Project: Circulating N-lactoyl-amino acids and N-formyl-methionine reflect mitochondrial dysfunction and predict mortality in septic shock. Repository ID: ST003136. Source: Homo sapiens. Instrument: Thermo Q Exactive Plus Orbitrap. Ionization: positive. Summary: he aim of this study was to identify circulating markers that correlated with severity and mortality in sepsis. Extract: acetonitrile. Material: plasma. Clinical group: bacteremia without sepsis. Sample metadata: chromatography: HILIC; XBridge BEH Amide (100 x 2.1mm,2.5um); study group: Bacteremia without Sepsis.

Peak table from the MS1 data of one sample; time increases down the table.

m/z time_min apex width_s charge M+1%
198.037 6.90 1.1e5 15 - -
689.082 6.90 1.1e5 16 - -
390.982 6.90 9.4e4 21 - -
284.054 6.90 9.2e4 7 - -
408.180 6.90 8.9e4 17 - -
357.234 6.90 6.4e4 5 - -
478.992 6.90 6.0e4 20 - -
135.096 6.90 5.7e4 23 - -
152.071 6.90 5.2e4 493 - -
387.151 6.90 5.0e4 7 - -
223.045 6.90 4.4e4 38 - -
197.053 6.90 4.4e4 11 - -
88.022 6.90 3.4e4 34 - -
148.074 6.90 2.8e4 28 - -
317.056 6.92 3.6e5 262 1 15
157.061 6.92 1.5e5 45 - -
419.178 6.92 1.0e5 11 - -
302.020 6.92 1.0e5 18 - -
660.083 6.92 5.7e4 12 - -
698.029 6.92 5.5e4 10 - -
733.045 6.92 5.2e4 8 - -
682.064 6.92 4.4e4 17 - -
312.156 6.92 4.4e4 11 - -
116.082 6.92 4.1e4 87 - -
161.038 6.92 3.8e4 6 - -
142.123 6.92 3.1e4 60 - -
129.102 6.94 7.8e5 7 1 7
177.087 6.94 7.7e5 24 - -
191.103 6.94 5.3e5 33 - -
359.044 6.94 4.6e5 33 - -
74.097 6.94 2.9e5 87 - -
257.074 6.94 2.7e5 13 - -
342.189 6.94 2.4e5 5 - -
396.990 6.94 1.7e5 18 - -
370.999 6.94 1.5e5 22 - -
86.097 6.94 1.3e5 100 - -
132.077 6.94 9.7e4 45 - -
98.071 6.94 9.0e4 330 - -
227.064 6.94 8.2e4 17 - -
158.081 6.94 7.0e4 43 - -
